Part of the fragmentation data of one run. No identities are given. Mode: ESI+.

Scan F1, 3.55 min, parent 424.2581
70.0721 13
82.0713 14
84.0510 15
86.1023 41
100.0811 310
101.0812 28
110.0761 16
118.0914 1000
119.0936 54
120.0882 41
128.0756 177
129.0800 16
129.1073 13
136.0781 22
137.1043 13
145.1023 40
166.0938 20
188.0754 13
213.1618 40
215.1444 14
225.0948 14
231.1746 339
232.1735 49
235.1129 13
241.1551 27
259.1712 49
279.1729 21
421.2152 15

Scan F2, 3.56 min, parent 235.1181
91.0601 37
103.0608 23
105.0493 24
116.0536 69
118.0696 253
119.0904 22
120.0867 63
131.0757 36
133.0735 18
134.0663 16
144.0808 16
145.0806 261
146.0872 82
147.0966 529
148.0996 58
161.0777 40
161.1113 254
162.0815 19
163.0903 28
173.0750 437
174.0831 89
189.1071 192
190.1088 17
191.0857 1000
192.0886 79
202.0761 35
217.1013 417
218.1029 34

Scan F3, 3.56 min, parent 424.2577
82.0696 32
84.0858 62
86.1026 86
100.0807 326
110.0754 77
116.0753 46
118.0918 1000
119.0920 53
120.0854 109
128.0766 175
129.1085 41
130.0901 31
136.0813 59
145.1056 47
171.1563 41
175.1225 34
180.1045 32
197.1322 34
213.1626 38
231.1739 392
259.1670 41
263.1415 45
273.0959 32
279.1723 32
375.2391 47
421.2444 50
422.2154 40
422.2549 32

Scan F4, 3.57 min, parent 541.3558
86.1035 277
100.0815 859
156.0816 184
162.0608 204
169.1407 188
171.1528 767
187.1478 383
200.0970 410
205.1357 160
206.1224 821
218.1059 334
221.1357 171
233.1205 226
236.1172 1000
251.1453 160
257.0938 531
265.1585 536
277.1945 510
279.1716 303
295.1686 349
313.1786 661
323.1639 170
331.1864 231
349.1966 250
375.2769 164
393.2896 361
458.2293 196
539.2717 923

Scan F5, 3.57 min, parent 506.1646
110.0763 128
120.0858 110
130.0898 115
136.0544 113
137.0647 226
156.0803 145
180.1055 181
206.1212 138
233.1065 198
235.1147 135
236.1304 716
237.1335 459
238.1375 119
254.0282 130
279.1354 184
290.1891 155
306.2213 117
307.2019 119
307.2240 117
308.2115 136
323.0874 152
325.2339 145
423.3250 1000
424.3280 197
460.1418 137
486.2745 115
503.2922 504
504.2965 182

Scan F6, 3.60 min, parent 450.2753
84.0512 22
84.0866 29
86.1024 53
120.0857 45
126.0960 293
127.0994 25
128.1115 29
144.1073 90
146.0739 18
146.1011 32
154.0915 37
155.0935 22
156.0823 29
166.0935 19
171.1170 20
180.1070 28
195.1535 26
206.1242 20
211.1857 46
239.1792 1000
240.1820 160
257.1881 35
267.1749 108
293.1529 19
305.1913 23
427.2062 24
432.2552 27
448.2295 20

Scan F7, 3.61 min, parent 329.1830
84.0874 24
86.1035 23
100.0811 21
110.0654 33
121.0705 26
123.0493 112
124.0454 30
124.0799 80
126.0607 39
128.0765 40
133.1073 25
137.0659 19
138.0582 21
140.0762 19
142.0901 79
149.0645 260
151.0577 23
152.0751 1000
153.0785 99
154.0893 38
161.0642 97
170.0858 367
171.0888 24
180.0710 31
197.0961 22
259.1180 41
265.1550 19
282.1469 29

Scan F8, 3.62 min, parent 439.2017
86.1015 140
120.0869 81
129.1076 103
130.0902 76
132.0700 175
147.0484 396
173.1331 157
201.0591 1000
201.1284 67
202.0628 105
204.1053 247
206.1219 296
229.1586 88
245.1517 130
256.0640 674
257.0661 144
275.1781 81
277.1947 63
291.0667 163
292.2051 191
296.1120 67
298.1109 176
323.0948 778
324.0976 152
394.1659 74
422.1634 361
423.1636 104
425.2447 94

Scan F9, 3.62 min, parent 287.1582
92.0550 89
93.0768 34
95.0537 45
95.0903 51
105.0742 65
107.0918 41
108.0499 177
109.0510 44
110.0679 32
123.0844 44
130.0717 41
136.0541 32
137.0656 42
143.0897 37
145.1062 65
151.0806 41
156.0154 205
158.0643 110
159.1207 45
161.0980 36
161.1374 44
171.1202 39
175.1154 89
189.1333 39
203.1442 51
215.1290 1000
216.1320 110
243.1511 39

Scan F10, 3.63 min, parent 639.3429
116.0756 313
120.0858 209
187.1487 155
215.1436 121
218.1059 209
236.1167 191
251.1433 202
263.1429 1000
264.1453 181
265.1580 286
269.1527 142
279.1373 321
293.1530 321
295.1685 636
297.1483 168
313.1788 570
314.1820 108
323.1630 545
331.1895 443
341.1739 340
359.1841 236
426.2042 112
440.2207 220
470.2305 264
488.2406 130
555.2820 163
585.2931 159
621.3167 114

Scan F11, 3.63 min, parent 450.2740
82.0705 19
86.1018 75
100.0807 350
101.0835 20
110.0727 10
116.0760 18
120.0855 33
126.0966 47
128.0757 23
130.0893 13
144.1074 10
146.0858 1000
147.0892 59
154.0909 11
156.0699 97
166.0901 33
169.1365 24
213.1635 56
215.1435 14
239.1791 94
241.1592 57
259.1688 244
260.1740 17
267.1745 11
269.1540 17
279.1743 39
287.1636 31

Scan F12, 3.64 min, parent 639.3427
116.0759 352
120.0860 253
187.1486 141
200.0957 146
215.1435 102
218.1067 284
236.1170 253
251.1420 191
263.1429 1000
264.1461 171
265.1581 358
269.1539 147
279.1378 305
293.1533 307
295.1686 653
297.1480 167
313.1793 640
314.1819 109
323.1637 469
331.1896 493
341.1740 344
349.2003 126
359.1838 224
440.2209 209
470.2318 224
488.2413 114
555.2840 128
585.2926 150

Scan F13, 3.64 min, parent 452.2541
86.1023 76
100.0809 378
101.0848 26
112.1174 14
120.0855 31
126.0958 16
128.0754 17
146.0860 1000
147.0885 82
156.0704 100
157.0739 10
166.0897 23
169.1369 19
173.0974 12
213.1633 68
215.1449 10
239.1795 26
241.1583 59
259.1683 196
260.1726 35
269.1528 15
279.1736 27
287.1654 22

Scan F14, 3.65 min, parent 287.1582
92.0552 31
107.0544 14
107.0916 12
108.0493 66
109.0703 14
117.0766 16
119.0914 13
120.0852 15
121.0702 15
133.1058 21
135.0480 19
146.0660 10
156.0157 19
157.0832 15
158.0663 28
159.1222 11
160.0798 14
161.0989 13
161.1356 12
169.1050 11
175.1168 11
185.0980 14
188.1117 13
215.1292 1000
216.1330 69
217.1275 12
231.1399 12
243.1488 12

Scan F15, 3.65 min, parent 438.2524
72.0860 40
86.1021 57
119.0539 76
120.0852 58
130.0908 108
132.0706 54
147.0486 1000
148.0529 107
201.0581 99
203.1210 54
204.1060 619
205.1097 109
221.1312 71
225.1641 48
253.0894 77
256.0635 44
275.1794 167
291.0687 76
292.2058 417
293.2079 69
323.0934 95
348.1252 101
363.2026 128
364.2044 60
419.2004 46
422.1661 63
435.2184 82
436.2239 113

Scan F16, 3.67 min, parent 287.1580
92.0528 14
105.0747 12
108.0496 15
130.0701 14
133.1091 14
156.0155 11
158.0641 31
215.1292 1000
216.1326 77

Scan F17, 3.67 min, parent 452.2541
86.1022 80
100.0811 342
101.0844 23
112.1160 12
120.0850 23
126.0961 14
128.0759 29
146.0858 1000
147.0884 84
148.0884 10
156.0704 62
166.0904 19
169.1385 16
173.0955 11
213.1640 66
239.1781 18
241.1596 53
242.1610 12
259.1685 189
260.1717 29
269.1523 13
279.1767 17
287.1638 10
347.1297 19
365.1428 12
377.1804 13

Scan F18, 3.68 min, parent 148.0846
77.0456 51
79.0605 50
91.0602 20
92.0527 12
93.0642 17
93.0740 20
94.0710 197
95.0553 23
100.1195 13
102.0526 19
103.0594 439
104.0565 70
105.0503 167
105.0709 19
106.0708 1000
107.0742 91
117.0620 38
118.0698 56
119.0778 29
120.0852 218
121.0725 10
128.0544 52
129.0573 16
130.0701 744
131.0743 69
133.0584 21
146.0667 13

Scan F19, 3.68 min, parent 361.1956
84.0866 33
86.1039 13
103.0574 13
107.0544 15
107.0906 18
111.0887 13
116.0744 20
120.0861 19
123.0487 19
123.0853 21
128.0742 18
134.0651 13
137.0636 23
138.0995 15
147.0878 16
147.1204 29
148.0793 16
156.0875 15
165.1327 14
172.1063 14
178.1241 15
180.1049 13
197.1279 19
204.1403 15
289.1656 1000
290.1679 107
291.1752 25
303.1852 36

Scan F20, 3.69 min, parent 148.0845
77.0459 81
79.0604 33
91.0600 84
93.0641 36
94.0712 150
95.0550 68
103.0599 512
104.0545 70
105.0496 213
106.0699 1000
107.0721 71
117.0614 29
118.0674 45
119.0754 54
120.0858 150
121.0911 33
128.0561 80
130.0488 48
130.0702 726
131.0721 61

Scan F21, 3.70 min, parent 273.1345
79.0603 23
81.0757 29
84.0868 316
93.0762 26
105.0757 33
107.0539 31
119.0918 34
121.0667 22
131.0913 25
133.1066 22
134.0655 49
143.0733 21
144.0490 65
147.0863 29
147.1194 24
149.0655 24
156.0798 25
161.1376 31
162.0597 1000
163.0634 110
187.1092 25
193.1247 21
222.0475 25

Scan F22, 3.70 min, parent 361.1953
84.0866 40
86.1025 44
95.0903 18
109.1007 20
110.0771 25
119.0906 31
120.0882 27
129.1034 19
130.0696 24
131.0518 19
131.0888 23
135.1251 22
137.1001 18
144.0856 21
145.1067 33
150.0588 20
162.0571 28
175.1204 21
180.1081 25
190.0527 18
211.1202 21
289.1656 1000
290.0887 24
290.1664 124
291.1682 26
303.1817 42
315.0947 19
345.1483 20

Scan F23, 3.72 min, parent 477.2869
70.0708 13
74.0660 11
86.1023 49
101.0761 28
102.0603 11
103.0595 13
110.0756 17
116.0754 296
117.0801 17
120.0857 386
121.0896 51
126.0260 12
142.1269 53
143.1227 36
147.1192 16
169.1360 14
187.1483 1000
188.1519 104
193.1263 17
215.1429 319
216.1461 39
221.1321 20
233.1672 16
263.1424 386
264.1461 67
311.1051 14
354.2296 22
362.2101 24

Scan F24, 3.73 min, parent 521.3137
70.0715 29
84.0874 27
86.1019 63
100.0813 133
116.0760 296
118.0913 951
119.0951 57
120.0857 183
128.0760 47
145.1014 29
156.0788 35
211.1480 35
213.1641 37
229.1616 31
231.1737 1000
232.1782 133
233.1671 62
239.1430 32
241.1599 58
259.1688 432
260.1710 67
261.1613 30
263.1415 358
264.1462 94
406.2334 155
407.2384 37
421.3086 43
437.3003 52

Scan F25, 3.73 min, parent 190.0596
89.0434 35
91.0600 12
116.0539 597
117.0576 41
144.0489 1000
145.0521 95
154.0453 12
162.0595 847
163.0633 63
172.0456 16

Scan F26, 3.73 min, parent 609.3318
89.0670 104
116.0754 269
120.0858 309
182.0861 98
187.1498 111
188.0956 200
204.0883 94
206.1061 1000
207.1085 95
221.1309 111
239.1418 98
249.1266 172
253.1581 90
263.1422 798
264.1472 160
265.1579 438
266.1605 110
267.1360 95
281.1507 117
283.1695 302
293.1524 281
301.1792 235
311.1643 186
319.1891 509
329.1707 112
347.1841 399
440.2231 113
494.2501 103

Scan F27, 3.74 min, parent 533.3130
86.1008 156
110.0763 69
112.0812 216
115.0894 69
116.0758 664
120.0859 581
130.0923 242
132.0698 439
156.0822 61
157.1122 181
225.1634 973
226.1679 150
243.1752 233
245.1530 836
246.1569 80
253.1575 668
254.1612 79
263.1425 1000
264.1462 148
271.1672 86
272.1701 77
273.1469 313
274.1516 82
357.1381 127
375.1465 97
400.2277 61
401.1223 65
531.2464 361

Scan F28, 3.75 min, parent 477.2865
70.0709 11
74.0657 14
86.1019 55
101.0760 38
116.0755 311
117.0782 20
120.0857 415
121.0891 46
142.1270 49
143.1229 27
169.1393 13
187.1485 1000
188.1514 133
189.1544 12
215.1433 242
216.1456 35
233.1679 11
263.1427 270
264.1458 46
362.2101 17
407.2281 17

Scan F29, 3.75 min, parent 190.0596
89.0445 73
116.0542 691
117.0584 23
129.0496 12
144.0491 1000
145.0534 72
154.0422 10
162.0598 891
163.0622 52
172.0435 18

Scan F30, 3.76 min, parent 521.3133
86.1026 46
100.0808 129
116.0759 264
118.0913 1000
119.0953 74
120.0855 218
128.0752 83
136.0789 72
156.0809 45
166.0925 30
206.1194 39
211.1489 58
213.1641 32
215.1438 36
229.1610 48
231.1743 871
232.1758 131
233.1682 81
259.1686 379
260.1739 52
261.1685 33
263.1430 281
264.1451 47
273.1639 33
406.2366 139
407.2377 42
425.2498 32
521.3111 72

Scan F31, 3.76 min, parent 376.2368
70.0717 186
86.1024 156
98.0664 36
110.0754 77
111.0825 51
120.0855 297
129.0731 40
131.0892 48
140.1494 38
143.0899 43
159.1203 39
162.0589 35
166.0888 68
168.1087 37
183.1518 85
187.1190 37
189.0974 35
189.1225 35
210.1331 44
211.1505 35
217.1325 71
219.1527 46
229.1542 42
263.1430 1000
264.1434 95
279.1716 48
303.1447 115
304.1447 54

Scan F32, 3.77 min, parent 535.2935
86.0658 56
86.1023 161
112.0814 56
116.0758 508
120.0860 432
121.0904 34
130.0910 107
132.0702 553
133.0726 49
159.0812 39
166.0552 25
225.1639 282
226.1660 25
227.1418 49
233.1668 28
243.1748 91
245.1529 1000
246.1560 129
253.1587 174
254.1626 29
263.1425 607
264.1464 116
271.1689 49
273.1487 376
274.1520 52
281.1552 44
400.2243 26
420.2196 38

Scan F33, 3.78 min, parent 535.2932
86.0667 35
86.1019 114
112.0802 24
116.0757 425
117.0784 26
120.0856 310
121.0889 43
130.0913 91
132.0704 554
133.0733 24
156.0821 22
159.0806 37
180.1039 23
225.1644 218
226.1668 27
227.1423 45
233.1668 33
243.1737 93
245.1532 1000
246.1569 119
253.1578 156
263.1429 599
264.1454 97
271.1667 44
273.1482 376
274.1473 35
420.2179 34
533.2731 45

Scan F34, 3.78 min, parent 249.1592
91.0601 214
105.0748 162
107.0550 52
107.0901 64
115.0595 106
116.0658 44
117.0748 135
119.0905 180
121.1057 44
128.0667 66
129.0736 123
130.0777 55
131.0901 437
132.0948 60
133.1040 47
142.0844 45
143.0896 58
145.1076 108
147.0822 44
159.0849 370
159.1205 44
160.0892 60
161.1026 69
177.0960 1000
178.0986 59
185.1372 118
213.1304 72
231.1412 204

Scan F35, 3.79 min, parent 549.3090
86.1021 59
100.0811 143
116.0756 307
120.0857 217
121.0898 24
144.1054 39
146.0861 1000
147.0895 76
156.0701 24
166.0540 61
213.1635 45
233.1690 25
239.1788 214
240.1827 36
241.1593 41
247.1335 42
257.1903 40
259.1687 704
260.1711 99
263.1422 471
264.1466 72
267.1730 92
269.1536 32
287.1633 347
288.1669 62
293.1536 22
414.2365 20
434.2308 56

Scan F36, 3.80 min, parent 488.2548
86.1023 29
102.0602 19
108.0496 83
109.0564 19
120.0484 13
120.0861 53
122.0651 146
123.0675 11
124.0448 18
126.0596 100
138.0594 203
139.0623 15
148.0437 40
166.0543 1000
166.0913 27
167.0572 94
170.1220 82
210.0801 11
251.1443 23
259.1476 11
277.1592 12
295.1680 122
296.1708 24
341.1734 35
444.2121 11

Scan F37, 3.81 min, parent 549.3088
86.1028 49
100.0812 117
116.0754 279
120.0853 223
121.0889 19
144.1065 33
146.0856 1000
147.0887 73
156.0699 22
166.0545 25
173.0969 19
213.1649 35
239.1787 193
240.1825 28
241.1592 51
257.1920 21
259.1686 708
260.1720 119
263.1424 448
264.1450 80
267.1730 93
269.1539 34
287.1637 378
288.1672 59
293.1524 23
414.2391 21
434.2325 59
435.2349 21

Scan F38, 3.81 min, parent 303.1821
79.0607 91
84.0854 136
95.0911 78
107.0546 86
120.0854 136
121.0690 74
121.0916 80
124.0805 249
130.0683 76
131.0919 80
133.0710 251
135.0833 77
136.0780 95
136.1179 71
138.1008 98
145.1084 126
146.0636 83
147.0863 187
159.1226 87
164.0779 107
171.1230 70
173.1003 193
174.0972 86
180.1064 1000
181.1141 83
239.1082 96
286.0483 107
301.0718 82

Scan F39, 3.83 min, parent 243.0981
103.0593 49
116.0557 13
118.0695 42
130.0698 105
131.0726 11
143.0663 16
145.0805 203
146.0839 24
157.0690 42
170.0763 253
171.0772 21
172.0911 1000
173.0946 88
175.0906 14
182.0746 16
190.1013 49
197.0855 25
198.0702 795
199.0736 89
200.0862 126
216.0809 695
217.0838 56
225.0833 19

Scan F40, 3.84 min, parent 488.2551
86.1019 43
108.0496 60
110.0765 45
116.0766 55
120.0858 113
122.0654 157
126.0602 138
138.0585 258
145.1036 58
147.1177 38
148.0450 39
156.0811 40
166.0540 1000
166.0933 71
167.0550 71
170.1219 96
172.0941 64
180.1055 87
181.1021 172
206.1232 36
233.1312 63
243.0911 862
244.0946 180
263.1422 51
295.1678 155
341.1746 82
485.3023 35
486.3100 54

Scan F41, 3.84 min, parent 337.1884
70.0711 32
84.0849 30
93.0780 34
97.0707 26
105.0754 39
108.0916 29
110.0753 26
117.0739 36
120.0885 39
124.0806 124
133.1061 40
136.0515 26
136.0805 366
137.0822 28
143.0892 39
146.0660 38
147.1214 39
150.0970 29
155.0912 34
159.1201 31
161.1024 28
164.0748 1000
165.0776 88
168.8578 29
175.1176 28
180.1066 31
182.0858 263
276.1960 63

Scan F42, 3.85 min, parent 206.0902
91.0605 17
103.0592 10
104.0552 14
118.0700 33
128.0544 318
129.0545 14
132.0497 107
145.0690 24
146.0644 1000
147.0677 60

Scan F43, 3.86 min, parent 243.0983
103.0591 54
104.0570 10
116.0544 21
118.0708 49
130.0705 103
145.0808 219
146.0851 17
157.0695 52
158.0727 13
170.0761 320
171.0786 33
172.0913 1000
173.0938 88
182.0754 18
190.1021 44
197.0864 27
198.0701 793
199.0725 75
199.1005 15
200.0856 102
201.0890 18
216.0806 633
217.0844 58
218.0921 10
225.0803 23

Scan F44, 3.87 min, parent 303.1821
93.0742 65
107.0537 50
107.0910 69
119.0769 51
120.0838 62
123.0498 99
124.0804 242
131.0926 128
133.0668 47
133.1061 59
138.0960 120
139.1158 48
145.1047 67
147.1228 71
149.0652 46
149.0978 49
162.0988 76
164.1105 50
171.1175 48
179.0935 46
180.1057 1000
181.1093 115
191.1150 48
193.1255 49
211.1488 54
243.0900 84
245.0761 56
255.1179 120

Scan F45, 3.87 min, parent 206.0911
93.0753 49
105.0762 61
107.0546 277
110.0722 45
118.0696 72
128.0544 381
129.0582 65
132.0486 119
145.1058 51
146.0651 1000
171.0376 45

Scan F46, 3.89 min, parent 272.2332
70.0719 34
81.0751 77
93.0741 23
95.0906 50
109.0710 21
109.1051 27
119.0917 31
121.1035 29
130.0709 35
131.0913 35
140.1129 28
143.0908 22
144.0851 63
146.0651 28
147.1218 22
159.1227 21
168.0852 68
173.1383 25
196.1171 33
200.1481 34
215.0784 24
222.1903 177
225.0577 23
226.1866 24
233.0794 22
245.0758 25
254.2151 1000
255.2185 142

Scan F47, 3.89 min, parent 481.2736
85.0342 286
110.0757 111
120.0852 100
121.0895 110
126.0265 492
144.1059 137
149.1377 137
156.0826 142
167.1475 135
180.1063 264
187.1478 102
188.1521 96
213.1517 113
225.1640 143
231.1632 347
246.1152 396
269.1785 167
274.1104 167
276.1262 347
277.1302 118
297.1736 99
302.1443 202
315.1790 111
320.1533 86
355.2621 224
356.0828 372
356.2456 1000
357.2490 236

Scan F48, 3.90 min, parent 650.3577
100.0812 157
116.0753 156
120.0851 130
180.1053 61
206.1205 59
213.1630 154
229.1205 141
239.1073 53
241.1581 88
247.1319 1000
248.1345 173
250.1329 217
263.1416 375
264.1446 67
274.1422 156
275.1252 59
316.1903 88
342.2052 218
343.2079 71
360.2164 684
361.2176 114
363.2177 77
370.2016 100
388.2116 322
389.2131 90
535.2775 170
554.2416 51
648.2836 58

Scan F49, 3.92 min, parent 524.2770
117.0587 61
120.0852 83
121.0721 46
129.1068 62
130.0696 66
137.0634 50
156.0830 50
160.1023 47
162.0613 57
170.0863 112
180.1070 130
182.0850 55
190.1129 54
200.0964 136
218.1059 1000
219.1091 191
220.1174 66
228.0918 162
265.1615 95
283.1694 92
285.1837 65
313.1779 127
331.1871 192
332.1935 74
341.1736 58
350.1705 59
476.2393 67
481.2662 68

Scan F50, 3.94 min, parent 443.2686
84.0862 15
86.1020 15
100.0808 13
102.0963 11
107.0545 169
108.0578 13
116.0766 13
116.1119 18
130.1277 263
131.1311 16
149.0648 47
180.1031 12
206.1217 1000
207.1257 172
208.1283 13
213.1684 11
261.1311 11
277.1938 89
278.1783 249
279.1819 50
295.2053 373
296.2098 66
345.1888 12
441.2503 11

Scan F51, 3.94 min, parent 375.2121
91.0602 13
93.0768 11
105.0751 10
107.0907 15
120.0860 65
123.1202 11
129.1051 15
131.0881 11
145.1044 13
147.0862 11
170.0633 11
189.0946 10
243.0930 10
245.1367 17
263.1429 22
273.1869 14
303.1811 1000
304.1839 107
305.1917 27

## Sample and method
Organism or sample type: Mus musculus
Mass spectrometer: impact
Preparation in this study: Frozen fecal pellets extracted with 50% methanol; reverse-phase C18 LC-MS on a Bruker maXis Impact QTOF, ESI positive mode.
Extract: 50% methanol
Infection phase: post
Time: day 64 post-infection
Method: LC-MS C18 positive ESI, maXis Impact
Treatment: Trypanosoma cruzi infection (CL+Luc)
Material: feces
Latitude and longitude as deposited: 32.84 N, 117.26 W
Health: Chagas disease (infected)
Keywords: Chagas, fecal, Trypanosoma cruzi
